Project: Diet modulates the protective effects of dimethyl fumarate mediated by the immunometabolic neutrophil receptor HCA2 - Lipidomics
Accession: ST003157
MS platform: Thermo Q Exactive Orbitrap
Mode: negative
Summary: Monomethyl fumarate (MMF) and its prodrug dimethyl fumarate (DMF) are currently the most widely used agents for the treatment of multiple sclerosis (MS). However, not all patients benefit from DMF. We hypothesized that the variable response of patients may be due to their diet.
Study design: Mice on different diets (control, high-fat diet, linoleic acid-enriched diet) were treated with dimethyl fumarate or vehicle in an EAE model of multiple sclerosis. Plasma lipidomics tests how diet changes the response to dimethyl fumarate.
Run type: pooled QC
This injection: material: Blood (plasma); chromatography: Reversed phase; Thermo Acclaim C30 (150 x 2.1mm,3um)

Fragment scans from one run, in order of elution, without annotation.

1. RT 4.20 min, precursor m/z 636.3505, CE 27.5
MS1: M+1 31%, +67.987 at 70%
91.9732:100.0%
112.9872:99.9%
91.9785:83.1%
436.9549:49.0%
369.8166:48.7%
147.1264:40.7%
191.1393:38.7%
140.8708:37.5%
64.9557:34.9%

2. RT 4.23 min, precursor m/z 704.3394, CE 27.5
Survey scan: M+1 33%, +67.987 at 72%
112.9876:100.0%
91.9776:91.4%
533.7957:81.6%
678.9448:80.3%
295.8780:70.4%
202.7730:68.8%
92.0646:67.4%
100.9704:66.7%
61.0543:56.7%

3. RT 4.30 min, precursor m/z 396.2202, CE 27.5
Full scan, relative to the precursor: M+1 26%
396.2182:100.0%
91.9741:4.4%
189.2296:2.6%
188.8201:2.5%
64.0712:2.3%
261.7263:2.2%
136.0491:2.2%
55.9307:1.9%

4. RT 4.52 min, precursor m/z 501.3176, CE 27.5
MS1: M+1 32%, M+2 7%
501.3148:100.0%
91.9767:5.9%
265.9891:3.6%
368.4208:3.3%
142.0018:3.1%

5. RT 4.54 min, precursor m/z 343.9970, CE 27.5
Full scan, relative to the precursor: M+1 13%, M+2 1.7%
300.0048:100.0%
343.9953:53.3%
256.0163:42.9%
227.9842:23.0%
91.9756:18.1%
158.9630:14.6%
245.9954:14.5%
65.8870:11.1%
320.0813:10.7%
179.9791:10.3%
70.9572:9.8%
130.8541:9.4%
56.9090:8.8%

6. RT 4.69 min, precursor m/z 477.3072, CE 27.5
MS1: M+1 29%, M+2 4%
477.3047:100.0%
96.9611:19.7%
91.9730:5.2%
91.9785:4.7%
53.0358:4.6%
63.9095:2.3%

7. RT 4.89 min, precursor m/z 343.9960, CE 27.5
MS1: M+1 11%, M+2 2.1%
300.0044:100.0%
343.9950:68.8%
256.0162:55.5%
245.9948:28.0%
103.9219:19.3%
227.9835:19.2%
104.9292:17.1%
142.9786:13.8%
91.9762:13.2%
304.3666:13.2%
219.0641:11.2%
55.9946:9.7%

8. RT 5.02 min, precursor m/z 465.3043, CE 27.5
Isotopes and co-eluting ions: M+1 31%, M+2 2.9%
465.3045:100.0%
96.9610:18.6%

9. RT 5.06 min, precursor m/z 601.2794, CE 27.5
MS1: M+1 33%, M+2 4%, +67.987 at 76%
465.3046:100.0%
533.2954:8.5%
91.9771:4.4%
91.9726:3.6%
562.1794:3.1%
482.3250:2.9%
200.0080:2.8%
247.2563:2.8%
58.9969:2.3%

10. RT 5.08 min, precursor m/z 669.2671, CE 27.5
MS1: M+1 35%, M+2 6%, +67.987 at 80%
465.3044:100.0%
533.2930:7.7%
91.9725:6.6%
91.9783:5.3%
428.8082:3.2%
52.9642:2.9%
96.9609:2.8%
233.0351:2.8%
55.9056:2.5%
73.0612:2.4%

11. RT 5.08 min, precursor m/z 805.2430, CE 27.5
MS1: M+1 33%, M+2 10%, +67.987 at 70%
465.3037:100.0%
533.2950:31.2%
91.9758:19.1%
768.0829:8.8%
112.9868:8.2%
447.3618:8.1%
610.3545:7.5%
239.0051:6.6%
113.8715:6.4%

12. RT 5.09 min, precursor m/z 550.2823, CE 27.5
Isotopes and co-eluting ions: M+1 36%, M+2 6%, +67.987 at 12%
465.3048:100.0%
550.2815:20.2%
96.9611:9.6%
91.9736:6.2%
61.9884:4.6%
465.3727:2.9%
389.0031:2.0%

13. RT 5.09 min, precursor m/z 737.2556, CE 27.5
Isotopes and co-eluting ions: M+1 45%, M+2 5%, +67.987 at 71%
465.3043:100.0%
533.2923:18.0%
91.9724:5.6%
91.9783:5.5%
112.9869:3.4%
571.4749:3.2%
255.2210:2.6%
255.9215:2.5%
58.0504:2.4%
94.0620:2.2%

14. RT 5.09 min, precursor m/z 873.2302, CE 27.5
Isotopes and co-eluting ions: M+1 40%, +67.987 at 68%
465.3042:100.0%
533.2938:57.8%
91.9770:46.9%
112.9873:19.8%
401.9253:12.8%
198.0051:10.8%
97.0744:9.8%

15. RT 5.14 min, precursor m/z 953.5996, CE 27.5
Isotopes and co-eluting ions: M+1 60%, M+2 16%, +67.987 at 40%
465.3042:100.0%
91.9788:90.8%
91.9728:83.9%
953.5905:69.5%
326.8227:46.1%
78.8993:40.3%

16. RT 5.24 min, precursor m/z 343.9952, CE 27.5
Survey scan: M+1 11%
300.0052:100.0%
343.9928:56.1%
256.0157:52.6%
103.9215:34.5%
227.9845:23.7%
91.9750:22.7%
245.9954:15.2%
87.9262:15.1%
129.9385:12.5%
71.0175:12.5%
208.8854:11.4%

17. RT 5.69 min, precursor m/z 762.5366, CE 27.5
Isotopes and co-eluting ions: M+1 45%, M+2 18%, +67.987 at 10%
762.5367:100.0%
91.9745:18.3%
367.8479:5.4%
162.9190:4.7%
55.9343:4.3%
77.0752:4.0%

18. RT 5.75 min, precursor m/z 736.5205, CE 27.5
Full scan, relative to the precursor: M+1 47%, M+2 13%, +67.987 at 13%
736.5198:100.0%
81.8395:5.4%
81.8341:1.1%
91.9781:0.8%
91.9721:0.7%

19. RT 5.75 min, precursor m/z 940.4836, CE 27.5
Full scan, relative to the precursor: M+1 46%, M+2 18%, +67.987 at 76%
736.5200:100.0%
91.9737:10.9%
736.6506:3.2%
865.6553:3.1%
480.9925:2.7%
314.7663:2.6%
144.9466:2.5%
85.9225:2.2%

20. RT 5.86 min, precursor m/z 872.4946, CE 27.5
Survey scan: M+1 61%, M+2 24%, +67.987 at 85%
91.9750:100.0%
736.5195:92.9%
215.9763:16.1%
162.1956:15.2%
163.9718:15.1%
63.0873:14.5%

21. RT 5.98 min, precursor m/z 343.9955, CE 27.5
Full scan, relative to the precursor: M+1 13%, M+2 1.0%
300.0059:100.0%
343.9948:54.2%
256.0165:42.0%
227.9848:24.9%
91.9770:22.0%
245.9936:20.7%
158.9626:17.3%
91.9721:16.9%
50.0658:11.2%

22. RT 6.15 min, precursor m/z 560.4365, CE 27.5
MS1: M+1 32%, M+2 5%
560.4351:100.0%
91.9752:8.4%
439.2595:3.5%
236.7481:2.8%
119.8425:2.6%
58.0779:2.4%

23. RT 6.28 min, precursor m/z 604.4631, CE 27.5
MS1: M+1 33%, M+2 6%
604.4627:100.0%
350.2389:10.5%
91.9758:6.4%
173.1386:2.3%
71.9766:2.1%
89.0324:1.9%
102.0765:1.9%
52.0683:1.7%

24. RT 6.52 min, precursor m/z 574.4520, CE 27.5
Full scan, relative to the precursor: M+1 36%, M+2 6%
574.4516:100.0%
63.8307:5.1%
91.9754:0.9%

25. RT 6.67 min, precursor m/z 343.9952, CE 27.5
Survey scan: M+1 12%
300.0049:100.0%
256.0154:70.4%
343.9969:49.7%
158.9633:28.5%
91.9730:23.4%
91.9778:23.1%
139.0760:18.2%

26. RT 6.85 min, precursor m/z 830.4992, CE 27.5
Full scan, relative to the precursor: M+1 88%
303.2327:100.0%
152.9970:51.5%
91.9734:49.1%
439.2291:33.6%
78.9596:17.3%
643.2002:16.7%
679.1455:15.8%
119.8985:13.3%
90.8631:13.1%
66.9155:12.7%
87.1247:12.5%

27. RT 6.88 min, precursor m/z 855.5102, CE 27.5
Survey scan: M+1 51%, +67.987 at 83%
112.9872:100.0%
91.9740:31.7%
659.5164:11.0%
203.8534:7.2%
140.1489:6.7%

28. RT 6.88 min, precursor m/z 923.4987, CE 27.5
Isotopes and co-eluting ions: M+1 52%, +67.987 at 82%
112.9873:100.0%
91.9754:32.9%
180.9744:12.3%
460.8269:6.2%
251.0443:6.2%
141.9845:6.1%
118.9454:6.0%
251.0184:6.0%
226.0865:5.8%

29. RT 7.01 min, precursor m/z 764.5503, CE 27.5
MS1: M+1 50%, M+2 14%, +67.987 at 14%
764.5511:100.0%
84.9543:5.4%
279.2336:4.7%
91.9778:2.2%
277.2175:1.9%
84.9488:1.0%
188.0377:0.9%
303.2320:0.9%
158.9476:0.8%
354.1325:0.7%
74.0610:0.7%

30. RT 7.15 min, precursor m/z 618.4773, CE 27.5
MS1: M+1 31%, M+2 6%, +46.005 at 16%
618.4782:100.0%
91.9736:8.9%
566.3495:7.0%
364.2505:6.1%
335.7886:6.0%
91.9782:5.5%

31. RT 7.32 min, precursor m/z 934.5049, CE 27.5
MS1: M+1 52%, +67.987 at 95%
112.9868:100.0%
91.9742:58.7%
449.3871:15.0%
460.9917:14.5%
413.1447:13.6%
66.0064:11.8%

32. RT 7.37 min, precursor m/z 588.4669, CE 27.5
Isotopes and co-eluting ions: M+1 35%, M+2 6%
588.4672:100.0%
91.9775:2.9%
345.7228:0.8%
250.8047:0.8%
535.6725:0.8%

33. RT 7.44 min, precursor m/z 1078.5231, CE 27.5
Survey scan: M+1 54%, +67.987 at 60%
112.9871:100.0%
91.9729:31.8%
91.9791:13.1%
180.9736:12.2%
771.3283:9.5%
820.4972:8.9%
449.1534:8.5%
429.5208:8.4%
642.2722:8.2%

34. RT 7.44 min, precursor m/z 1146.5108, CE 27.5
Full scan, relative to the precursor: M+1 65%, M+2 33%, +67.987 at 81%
112.9873:100.0%
91.9782:28.9%
91.9722:22.7%
550.1083:16.9%
961.8055:15.1%
565.2846:15.1%
281.1939:13.7%
109.8964:12.4%

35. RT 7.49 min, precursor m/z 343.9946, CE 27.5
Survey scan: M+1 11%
300.0052:100.0%
91.9773:90.2%
343.9946:69.1%
256.0156:41.3%
326.7153:27.8%
103.9215:25.8%
109.8473:23.5%
117.0396:22.1%
58.0804:18.4%

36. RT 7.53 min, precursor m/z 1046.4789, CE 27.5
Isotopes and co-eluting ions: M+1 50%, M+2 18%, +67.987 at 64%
112.9872:100.0%
91.9742:65.6%
180.9737:17.4%
728.6807:10.4%
306.7751:10.0%
439.2049:9.7%
437.1692:9.7%
364.3940:9.4%
220.2221:9.2%
188.1969:8.8%
193.8801:8.5%
202.0925:8.4%
237.1131:8.1%

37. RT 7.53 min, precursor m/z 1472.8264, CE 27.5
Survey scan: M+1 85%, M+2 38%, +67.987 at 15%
306.0818:100.0%
1472.8192:89.4%
1277.9574:23.8%
791.6771:23.3%
848.8636:23.1%
771.1834:19.1%
346.1616:18.3%
216.1348:18.0%

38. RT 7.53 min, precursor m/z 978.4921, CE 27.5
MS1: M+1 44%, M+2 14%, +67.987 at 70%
112.9871:100.0%
91.9733:31.2%
709.6827:10.1%
872.0567:9.6%
837.6599:9.5%
330.1879:8.8%
141.8688:8.2%
163.2108:8.1%
114.8679:8.1%
154.8732:7.7%
69.0593:7.5%

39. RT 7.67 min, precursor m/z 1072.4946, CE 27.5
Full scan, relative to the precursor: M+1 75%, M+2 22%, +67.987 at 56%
112.9872:100.0%
91.9770:42.3%
180.9744:18.2%
248.9621:14.8%
879.9354:11.0%
418.3528:10.4%
663.5557:9.4%
98.0351:9.0%
182.1853:8.7%

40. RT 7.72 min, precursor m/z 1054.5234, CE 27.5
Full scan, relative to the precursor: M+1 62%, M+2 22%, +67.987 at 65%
112.9871:100.0%
91.9769:14.2%
180.9741:10.1%
831.1175:5.2%

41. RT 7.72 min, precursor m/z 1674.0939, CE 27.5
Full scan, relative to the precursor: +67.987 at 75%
812.3909:100.0%
391.9789:87.3%
251.3295:85.8%
191.5641:67.5%
148.2135:62.3%
204.4396:62.3%
152.5189:59.6%
148.3714:54.6%
125.2242:53.1%
134.3511:49.1%

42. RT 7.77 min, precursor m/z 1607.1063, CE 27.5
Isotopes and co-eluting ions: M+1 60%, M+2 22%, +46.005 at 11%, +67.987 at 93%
279.2325:100.0%
303.2323:45.1%
253.2184:32.8%
1295.9594:30.3%
494.4596:27.0%
433.9796:24.9%
383.8004:22.2%

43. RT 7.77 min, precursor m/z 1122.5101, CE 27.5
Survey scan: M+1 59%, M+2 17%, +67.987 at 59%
112.9872:100.0%
91.9777:27.7%
91.9714:13.1%
180.9743:12.9%
248.9600:12.2%
271.0472:7.8%
583.9312:7.3%
626.5046:6.8%
480.6543:6.6%
599.1849:6.4%
490.3753:6.0%
78.0994:5.9%
276.6996:5.7%
526.3422:5.7%

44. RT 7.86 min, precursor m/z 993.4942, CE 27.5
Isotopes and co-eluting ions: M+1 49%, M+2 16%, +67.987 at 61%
857.5184:100.0%
303.2332:42.6%
255.2333:36.3%
241.0124:32.6%
391.2260:23.2%
553.2808:18.7%
91.9751:16.7%
152.9972:8.2%
223.0010:6.6%
78.9594:6.1%
315.0539:6.0%
297.0385:4.5%
174.1918:4.2%
421.3840:3.9%
111.9356:3.9%
354.2916:3.8%
157.0186:3.8%
93.9063:3.5%

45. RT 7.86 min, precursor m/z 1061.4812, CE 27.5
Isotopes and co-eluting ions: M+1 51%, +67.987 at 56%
857.5201:100.0%
303.2338:23.7%
91.9763:23.5%
255.2335:16.9%
241.0126:16.8%
330.9810:16.8%
391.2255:13.7%
553.2825:11.7%
315.0492:8.3%
223.0023:8.1%
152.9971:6.0%
296.1215:5.9%
262.9940:5.8%
667.6243:5.5%
462.5330:5.2%
779.3303:5.1%
555.5177:5.1%
542.3987:5.0%

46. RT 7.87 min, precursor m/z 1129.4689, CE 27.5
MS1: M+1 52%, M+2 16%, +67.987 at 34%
857.5187:100.0%
330.9803:39.7%
91.9731:37.4%
398.9685:28.3%
91.9790:25.6%
241.0126:24.0%
303.2346:20.6%
701.9536:18.2%
552.2972:15.4%
366.7935:14.8%

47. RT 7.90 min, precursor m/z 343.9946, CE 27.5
300.0051:100.0%
343.9948:59.8%
91.9741:51.5%
256.0149:47.2%
176.8316:28.1%
271.2769:24.3%
79.9665:23.5%
60.0365:18.9%

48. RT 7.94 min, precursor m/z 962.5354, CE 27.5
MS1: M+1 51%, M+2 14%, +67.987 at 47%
112.9872:100.0%
91.9761:25.3%
463.9549:3.4%
279.2327:3.2%
458.2999:3.1%
264.9423:3.1%
281.0378:2.9%
569.9572:2.7%

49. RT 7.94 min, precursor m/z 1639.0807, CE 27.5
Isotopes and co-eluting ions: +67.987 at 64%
857.5173:100.0%
858.5296:91.2%
241.0126:42.9%
303.2333:31.3%
255.2343:25.0%
391.2280:23.5%
769.4158:17.3%
190.3380:15.6%
396.8217:15.1%
344.3345:14.5%
137.0426:12.2%
169.0902:11.3%
179.0325:11.1%
119.4776:9.3%

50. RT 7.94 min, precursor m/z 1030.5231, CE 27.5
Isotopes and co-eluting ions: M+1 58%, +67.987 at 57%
112.9872:100.0%
91.9737:33.6%
865.8705:5.1%
138.0262:4.7%
355.6537:4.6%
223.0161:4.2%

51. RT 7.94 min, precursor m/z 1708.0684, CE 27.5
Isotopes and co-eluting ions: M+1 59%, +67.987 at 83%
857.5162:100.0%
858.5288:73.6%
303.2337:47.0%
241.0116:41.6%
1198.2460:28.7%
255.2339:28.5%
1634.4680:28.1%
1275.1073:26.9%
624.7676:24.8%
838.1309:23.6%
224.4754:20.4%
300.4584:19.4%
243.6512:18.0%
190.6049:17.6%
168.9765:16.8%
194.4556:16.6%
196.1995:16.5%
154.6885:13.8%

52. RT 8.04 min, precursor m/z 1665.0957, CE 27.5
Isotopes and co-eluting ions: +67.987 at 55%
883.5367:100.0%
281.2485:30.8%
1053.6139:25.0%
721.4987:21.9%
303.2328:19.9%
378.5239:19.5%
376.5163:19.0%
192.7919:16.9%
290.5330:16.4%
223.8155:14.5%
209.5428:13.6%
179.1204:13.1%
182.4894:12.8%
134.4672:12.8%
143.4393:12.5%
189.3012:12.4%

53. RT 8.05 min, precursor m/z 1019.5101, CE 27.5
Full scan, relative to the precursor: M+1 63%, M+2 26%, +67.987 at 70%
91.9770:100.0%
883.5421:98.8%
303.2342:41.9%
281.2492:38.0%
91.9708:28.1%
241.0118:24.8%
417.2421:24.3%
243.2825:14.8%
594.8672:13.6%
152.9968:13.5%
497.5771:13.1%

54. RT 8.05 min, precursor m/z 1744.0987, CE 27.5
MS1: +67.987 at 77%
1087.8282:100.0%
421.8948:84.7%
396.9725:82.4%
339.1120:81.3%
313.3051:73.1%
256.6380:61.0%
124.2243:41.1%

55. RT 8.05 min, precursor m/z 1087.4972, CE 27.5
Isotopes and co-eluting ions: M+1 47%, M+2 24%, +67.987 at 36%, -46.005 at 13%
883.5314:100.0%
91.9739:84.2%
281.2492:20.1%
303.2334:19.2%
330.9808:17.8%
725.2029:17.2%
151.8172:13.7%
404.2821:13.7%

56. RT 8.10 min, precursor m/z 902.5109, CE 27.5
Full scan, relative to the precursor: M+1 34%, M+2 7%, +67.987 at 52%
834.5235:100.0%
279.2341:37.0%
91.9772:26.1%
255.2343:23.4%
241.0136:19.6%
280.2372:19.1%
256.2382:14.6%
152.9975:13.9%
604.4390:11.9%
469.6512:10.3%
297.0399:9.9%
242.8644:9.7%
168.0465:9.4%
182.8269:9.0%
80.9439:8.7%
130.8227:8.4%

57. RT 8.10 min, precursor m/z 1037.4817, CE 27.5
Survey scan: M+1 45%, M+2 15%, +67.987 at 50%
833.5174:100.0%
91.9736:38.8%
279.2319:20.4%
575.3242:13.0%
241.0110:12.0%
421.2606:11.7%
142.1831:11.5%
211.2559:11.0%
73.0875:10.6%
102.0159:10.6%

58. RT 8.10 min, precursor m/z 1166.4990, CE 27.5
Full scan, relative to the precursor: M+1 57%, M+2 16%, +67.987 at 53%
112.9871:100.0%
91.9731:60.2%
169.0483:15.0%
398.6908:15.0%
551.4618:14.2%
184.0138:13.6%
185.0024:12.5%

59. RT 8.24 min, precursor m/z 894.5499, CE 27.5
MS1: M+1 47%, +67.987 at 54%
112.9871:100.0%
91.9779:16.1%
91.9721:15.7%
314.3913:8.3%
846.5778:8.0%
356.3348:8.0%
74.9000:7.2%
129.8233:7.1%
73.0909:6.0%

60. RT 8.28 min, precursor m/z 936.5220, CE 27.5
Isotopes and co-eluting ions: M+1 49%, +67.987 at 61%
112.9872:100.0%
91.9738:25.0%
801.1824:7.2%
619.4625:6.7%
424.3781:6.4%
168.0249:6.2%
102.9982:5.4%

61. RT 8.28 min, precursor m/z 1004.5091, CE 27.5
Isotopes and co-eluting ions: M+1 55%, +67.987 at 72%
112.9872:100.0%
91.9782:17.0%
91.9722:15.9%
811.6654:8.2%
252.8148:8.0%
476.4358:8.0%

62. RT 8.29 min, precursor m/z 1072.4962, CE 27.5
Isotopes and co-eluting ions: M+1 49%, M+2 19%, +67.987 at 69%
112.9871:100.0%
91.9770:35.3%
180.9740:13.3%
248.9624:10.5%
843.6569:9.5%
1057.8628:9.2%
655.1279:8.9%
540.5599:8.4%
699.1496:7.8%
454.2390:7.5%
110.9400:7.0%
118.1253:6.4%

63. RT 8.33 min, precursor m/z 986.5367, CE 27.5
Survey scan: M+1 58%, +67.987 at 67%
112.9870:100.0%
91.9780:8.5%
91.9720:5.1%
631.4650:4.1%
873.1342:4.0%
369.1758:3.6%
908.6656:3.3%
120.0730:2.8%

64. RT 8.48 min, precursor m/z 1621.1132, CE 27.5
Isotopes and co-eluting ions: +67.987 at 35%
687.5468:100.0%
112.9872:53.5%
916.2097:11.9%
935.1016:11.0%
582.2686:9.8%
327.2328:8.7%
254.2880:8.4%
369.5558:8.2%
300.7401:7.5%
279.2360:7.2%
225.7904:6.9%
154.9576:6.3%

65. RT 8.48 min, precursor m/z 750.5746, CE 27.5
255.2333:100.0%
227.2022:87.9%
690.5580:35.8%
168.0442:16.0%
689.5547:5.6%
78.9595:4.9%
91.9758:4.6%
452.2798:4.2%
688.5503:3.8%
169.0473:3.5%
224.0702:3.3%
480.3091:2.6%
170.0488:2.4%
255.2614:2.2%

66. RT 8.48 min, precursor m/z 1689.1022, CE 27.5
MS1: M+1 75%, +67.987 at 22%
687.5408:100.0%
883.5306:72.3%
1442.6700:55.2%
1121.9475:53.6%
155.0594:29.8%
137.9964:27.7%

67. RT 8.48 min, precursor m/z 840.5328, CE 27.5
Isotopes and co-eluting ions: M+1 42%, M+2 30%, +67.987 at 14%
327.2336:100.0%
255.2331:86.2%
91.9746:76.4%
283.2434:40.4%
184.8625:18.0%
480.3058:17.7%
64.0036:13.7%

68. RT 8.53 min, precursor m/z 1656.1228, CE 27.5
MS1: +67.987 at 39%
327.2333:100.0%
255.2332:93.0%
283.2430:50.8%
791.5464:33.5%
790.5369:33.4%
328.2373:25.4%
480.3115:23.4%
256.2364:15.1%
284.2453:9.7%
481.3114:9.4%
224.0704:8.1%
454.7281:7.4%
219.1915:5.5%
180.3322:5.2%
114.5188:4.7%

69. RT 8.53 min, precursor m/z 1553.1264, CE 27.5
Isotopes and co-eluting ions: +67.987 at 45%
687.5457:100.0%
168.0443:8.1%
327.2334:5.5%
790.5374:4.6%
255.2333:2.6%
283.2415:2.3%
1211.1808:2.1%

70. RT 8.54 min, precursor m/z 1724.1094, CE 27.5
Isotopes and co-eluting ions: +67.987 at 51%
1357.9316:100.0%
255.2337:98.1%
542.0702:95.8%
545.1667:80.5%
327.2330:78.6%
629.2876:78.3%
277.3046:69.6%
197.6587:63.9%
174.9704:57.9%
176.9060:55.8%
167.9367:52.7%
152.1902:45.5%
129.1376:44.6%

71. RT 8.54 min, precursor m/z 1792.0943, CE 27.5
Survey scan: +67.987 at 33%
395.0395:100.0%
228.5532:66.9%
303.1238:65.6%
204.2119:65.5%
201.0608:64.1%
203.1480:60.9%
175.9022:51.8%
136.2919:44.2%

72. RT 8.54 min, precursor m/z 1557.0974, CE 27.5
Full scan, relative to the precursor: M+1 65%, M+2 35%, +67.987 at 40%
255.2338:100.0%
689.5507:58.3%
688.5521:56.2%
687.5432:32.8%
181.7836:30.2%
242.8335:29.5%
251.5406:29.1%
227.2027:28.9%
327.5575:28.3%
244.4761:26.9%
201.8333:26.9%
275.8087:25.4%
208.3774:24.5%
207.3558:21.7%
124.0524:21.0%
143.5866:20.9%
138.2395:16.9%

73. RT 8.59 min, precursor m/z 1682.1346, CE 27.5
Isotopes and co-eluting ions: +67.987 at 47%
327.2324:100.0%
281.2490:42.9%
255.2344:39.9%
283.2431:34.7%
1524.1293:21.9%
816.5457:21.6%
329.0484:15.3%
331.1972:13.8%
184.5200:12.1%
148.8064:10.7%
138.4012:10.3%
137.0307:10.2%
127.9638:8.1%
138.4123:7.8%

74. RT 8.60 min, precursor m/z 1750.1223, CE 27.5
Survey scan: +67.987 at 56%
945.9464:100.0%
340.9889:73.7%
281.2480:60.3%
182.6180:57.4%
156.8613:56.0%
133.3124:48.9%
